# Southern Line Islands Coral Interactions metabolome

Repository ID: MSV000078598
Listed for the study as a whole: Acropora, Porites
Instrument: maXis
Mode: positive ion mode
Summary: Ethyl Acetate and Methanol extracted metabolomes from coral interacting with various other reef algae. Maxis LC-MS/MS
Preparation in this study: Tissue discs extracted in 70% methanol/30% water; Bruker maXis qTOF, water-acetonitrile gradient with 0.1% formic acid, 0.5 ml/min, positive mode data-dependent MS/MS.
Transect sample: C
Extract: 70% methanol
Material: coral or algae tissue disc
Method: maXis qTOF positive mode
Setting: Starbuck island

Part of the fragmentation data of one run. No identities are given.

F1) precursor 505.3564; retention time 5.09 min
495.2256 74
492.0108 92
476.2673 81
453.6978 83
443.8232 83
425.9924 91
411.8488 85
410.4645 77
402.1158 92
400.0948 79
391.2109 83
390.3729 100
379.7846 72
322.1387 79
300.1295 75
280.1568 72
279.1184 75
266.1710 74
264.1255 75
250.1884 75
126.0474 74
114.0270 74

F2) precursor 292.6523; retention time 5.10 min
272.9216 58
263.1237 72
262.1367 76
255.1746 79
253.1422 78
248.0365 61
243.7327 70
233.1181 100
231.9253 91
228.1399 64
224.7614 82
223.0905 67
206.1383 98
200.0936 73
199.0673 85
196.1240 64
195.1079 79
192.9233 58
186.0467 57
174.1408 57
174.0699 67
148.1165 87

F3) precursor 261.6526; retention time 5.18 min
253.1320 30
244.1329 100
238.9655 31
235.1330 37
231.1478 33
223.1417 30
222.1320 33
221.0772 43
206.1069 31
205.0459 35
200.9257 31
199.1466 32
199.0848 38
188.1545 35
177.1194 31
144.9967 50
144.0898 36
123.0867 33
113.9892 41
108.0898 33
107.0844 32
105.0530 35

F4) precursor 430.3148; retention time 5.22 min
428.1449 28
365.1588 33
338.2327 28
337.2561 47
337.2334 31
319.2357 42
319.1601 29
309.0890 29
281.1146 27
244.1158 27
229.1962 25
227.1498 100
219.0811 26
213.1714 31
211.0661 26
210.2139 26
199.1467 31
175.1119 29
159.1126 28
159.0819 27
123.0756 29
107.0864 28

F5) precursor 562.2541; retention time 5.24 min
529.9388 32
513.6987 25
492.3132 24
491.2715 25
491.2053 27
488.2498 29
482.9690 30
470.2896 29
429.6830 24
403.1880 24
383.2268 25
371.1742 28
360.2353 28
356.6743 28
295.1424 70
267.1461 100
257.0646 24
250.1863 24
233.1829 24
220.9384 25
213.1418 31
122.1369 24

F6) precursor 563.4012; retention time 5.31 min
561.3649 55
561.3267 97
559.1204 58
548.3063 51
530.7711 55
505.2553 51
442.1771 78
439.4191 59
418.7810 59
407.2250 72
400.4176 61
387.1354 53
367.1649 54
361.1827 58
360.0753 100
356.9210 76
324.1532 61
283.0143 53
276.1768 55
243.1055 69
204.1145 51
159.0795 57

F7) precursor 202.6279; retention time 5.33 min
201.0762 100
199.0536 21
190.0675 23
185.0520 19
184.1164 16
183.0677 18
178.9995 17
178.9117 17
172.0828 16
166.9545 20
160.9858 12
157.9646 11
133.0287 20
132.0823 13
119.0157 19
114.9607 24
107.0719 19
103.0854 7
102.9258 18
101.9508 14
95.0596 18

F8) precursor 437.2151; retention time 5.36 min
435.2099 65
406.4547 85
395.2030 70
378.8665 62
357.2224 72
349.8723 62
343.0446 65
315.1896 78
314.1798 82
313.2245 62
307.2438 70
303.1220 60
297.9307 70
286.1220 75
267.1201 77
262.9789 97
201.0919 100
197.0732 82
194.1142 63
164.9188 60
156.0343 65
129.0462 58

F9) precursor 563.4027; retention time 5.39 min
561.3963 68
560.3371 95
538.2450 95
473.7784 97
406.0779 78
404.9035 69
389.2224 74
376.3721 66
354.8303 71
350.0363 69
337.1760 68
337.1024 68
328.9265 69
325.1006 89
323.7311 68
301.1344 100
283.7636 71
269.8663 78
262.1857 69
217.0882 66
183.0701 69
130.0635 74

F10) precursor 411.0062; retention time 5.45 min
408.9955 100
364.8997 38
353.9195 62
351.9200 59
347.2266 37
299.8956 37
289.0056 46
275.0009 36
252.2647 37
250.1813 48
229.0702 42
220.1840 48
219.0867 56
211.0080 36
204.1090 36
201.0806 51
149.0946 36
145.0972 42
130.0657 41
124.9884 42
113.0554 37
97.0002 37

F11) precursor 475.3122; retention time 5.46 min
440.3589 53
430.3258 42
383.3076 46
360.9449 44
355.1188 46
336.2914 49
325.2044 40
320.0101 41
312.2425 45
310.9846 55
289.1364 50
279.1421 45
250.1740 100
224.0819 44
220.9437 53
213.8421 42
209.9598 43
183.0350 45
182.0078 56
172.9848 44
172.0802 53
145.1020 46

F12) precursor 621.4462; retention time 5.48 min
619.3762 69
596.3068 79
537.2769 64
534.2485 79
523.8473 81
521.2721 91
520.9995 69
519.2518 62
487.3033 64
468.4772 74
438.1979 72
413.1956 69
402.9231 93
384.2940 71
355.1225 71
344.1254 72
318.1825 69
317.1041 71
240.8858 72
235.0186 100
232.0651 81
167.1011 64

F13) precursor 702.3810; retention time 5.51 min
699.1164 13
698.3569 16
553.2398 14
544.7429 13
521.9770 14
503.2761 12
484.1628 13
465.5225 16
437.1963 19
338.3056 14
324.9282 15
319.1953 12
298.2744 16
281.2500 13
280.2640 25
263.2516 20
262.2515 100
253.0525 12
246.2285 14
245.2182 14
232.2017 15
179.1967 14

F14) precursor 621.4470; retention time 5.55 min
588.1843 54
555.3346 45
533.2971 46
522.2000 52
496.8315 51
490.9441 45
483.2874 67
482.9987 52
482.8981 56
438.1942 74
437.1917 100
422.4065 51
333.1345 55
280.8942 45
280.2708 46
273.1887 50
244.1405 73
231.1566 44
182.0966 62
179.0955 44
163.1193 59
139.0715 50

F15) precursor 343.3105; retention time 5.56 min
297.9998 18
296.8739 17
281.1280 14
241.2308 16
240.9232 20
240.2290 100
233.1523 14
227.1676 14
219.0841 14
212.9963 17
194.1006 15
192.0265 14
191.8914 20
188.1490 14
183.1759 22
174.1309 18
171.0480 17
165.1619 19
163.1168 20
128.0332 14
112.9269 17
109.0999 16

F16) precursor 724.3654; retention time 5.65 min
707.3443 15
674.8688 14
671.8577 13
606.3118 15
591.9305 13
582.8088 15
536.4081 13
487.1537 14
447.0771 25
446.0765 13
445.0713 100
428.0617 13
427.0532 23
425.0691 14
418.2641 13
349.1948 12
347.1114 13
315.2354 15
284.1691 13
245.2330 14
196.9446 13
133.0975 12

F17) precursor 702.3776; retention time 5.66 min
699.3309 7
583.3375 5
540.3020 6
522.2860 6
424.3146 6
304.2541 6
298.2654 7
284.2933 6
281.2603 10
280.3237 6
280.2627 28
263.2538 38
263.0383 6
262.2526 100
261.0342 7
251.2240 6
245.2263 20
123.1186 6
119.0863 6
117.0910 7
109.0997 6
96.0771 6

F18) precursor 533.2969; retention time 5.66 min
530.4000 98
448.2164 76
445.2506 71
437.2025 91
423.9496 79
411.0095 100
405.1313 100
369.8359 79
359.8905 84
342.8858 81
308.9905 81
281.1041 76
280.2638 67
263.0821 71
235.9715 74
235.1345 71
205.1310 74
181.1146 83
172.1140 83
159.1148 74
140.9601 67
134.9917 90

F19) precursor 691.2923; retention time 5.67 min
632.2497 54
629.3703 50
593.0060 55
497.9895 60
486.8112 54
439.3276 50
438.2144 51
408.2984 50
384.2237 50
351.2484 100
350.2854 53
277.1503 58
241.2009 55
226.9542 62
223.1413 73
215.1742 69
213.1470 51
175.1511 69
163.0580 51
151.1405 53
145.0987 55
119.0851 59

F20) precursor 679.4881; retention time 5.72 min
595.7102 79
577.1254 85
547.3156 88
530.8001 72
518.3416 72
472.7787 88
438.0321 85
437.1774 85
413.2813 76
412.8764 71
370.8824 74
358.1414 71
317.1969 74
283.1473 95
274.8792 69
261.2278 79
236.1769 79
157.0855 69
153.0875 85
147.1111 100
145.0542 71
107.9678 69

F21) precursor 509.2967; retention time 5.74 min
506.2905 62
439.2565 62
392.4168 60
354.1140 68
347.9758 67
322.1068 60
239.1722 99
232.9056 57
219.1013 57
180.9646 67
173.1496 72
165.0914 76
163.0707 62
159.1147 78
151.1062 57
147.1252 84
143.0330 61
131.0822 57
123.1129 100
119.0839 62
117.0909 56
104.1042 57

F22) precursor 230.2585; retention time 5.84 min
212.2330 18
204.1028 16
203.0981 22
189.0757 24
188.0999 16
188.0688 100
184.1167 20
178.9092 16
176.1015 19
176.0640 19
175.1044 21
172.1118 19
165.0187 22
160.0713 17
146.0556 19
144.0754 32
142.0590 33
131.0848 23
130.0681 22
122.9542 22
121.9631 17
118.9725 26

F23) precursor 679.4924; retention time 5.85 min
545.3146 57
540.2232 74
513.5128 60
474.9922 68
460.0549 54
450.3432 54
411.2152 56
374.1936 67
358.8835 54
293.1985 54
289.1095 59
267.1788 63
261.2223 63
244.2151 54
243.2045 60
242.2007 59
216.1800 56
209.1215 56
178.1272 63
149.1287 100
121.1006 58
105.0713 69

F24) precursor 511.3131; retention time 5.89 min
509.2679 100
376.8816 27
367.7033 26
331.1899 24
330.8495 25
275.1263 24
273.9621 27
273.1358 23
239.1836 26
211.1475 28
203.0526 26
175.1440 42
175.1011 25
161.1287 23
160.9933 23
159.0772 24
151.0672 24
141.0665 25
132.1029 26
131.0868 31
117.0695 22
104.1148 24

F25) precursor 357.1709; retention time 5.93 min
311.0637 91
293.0546 99
276.1302 100
244.0911 40
230.0477 44
228.0538 41
219.0508 42
205.1145 39
204.1151 36
195.0968 81
191.0463 40
173.0323 42
169.0600 36
159.1127 38
156.0354 87
149.0973 35
147.0303 64
131.0018 35
127.0410 37
119.0833 35
110.0062 39
105.0694 36

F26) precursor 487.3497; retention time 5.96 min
431.0127 76
428.0880 81
399.2015 75
374.8416 78
368.8809 80
357.6637 83
336.1245 81
314.8408 78
302.2241 80
293.0152 75
288.2107 76
235.2037 85
233.1884 95
217.1916 76
214.2563 73
203.1695 75
191.1837 83
167.1428 76
145.0952 75
133.1164 88
107.0845 100
105.0735 81

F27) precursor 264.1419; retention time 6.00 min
233.9308 40
231.0961 44
224.9559 52
215.0227 48
211.0052 36
209.0783 36
206.8997 45
203.0244 36
201.1654 40
201.0017 45
192.8768 48
187.0694 40
179.0582 37
171.0896 38
166.9161 36
165.0851 37
156.0343 39
148.0903 37
139.0175 41
130.9969 47
119.0896 39
98.9826 100

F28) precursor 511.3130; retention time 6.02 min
509.2677 100
493.3775 12
455.2056 12
422.0797 13
387.1444 12
373.0436 12
365.1436 14
341.1859 12
323.1587 12
244.1314 13
243.2148 13
239.1840 12
227.0506 12
214.0288 14
195.0002 12
191.1367 14
143.0786 13
129.0645 12
105.0693 19
104.1075 18
93.0657 12
92.0565 11

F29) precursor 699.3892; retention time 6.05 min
643.0004 11
547.7712 12
545.7932 14
523.8110 13
453.1702 12
452.6521 13
438.2072 21
437.1927 100
410.7395 12
395.2018 12
281.1710 11
201.1229 11
188.1543 11
177.1536 11
173.1314 12
169.1063 12
161.0489 15
153.1242 12
141.0500 12
132.0846 12
131.0823 11
91.0508 12

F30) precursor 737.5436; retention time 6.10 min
712.0533 31
698.9531 23
691.2393 31
666.8221 21
655.1908 21
648.7264 24
641.7040 24
610.2197 22
586.7705 21
549.5568 21
504.8400 25
469.2660 25
460.1187 28
459.3121 26
454.9969 28
453.1647 25
438.1923 31
437.1892 100
407.1733 23
352.9206 20
324.1393 23
323.1511 24
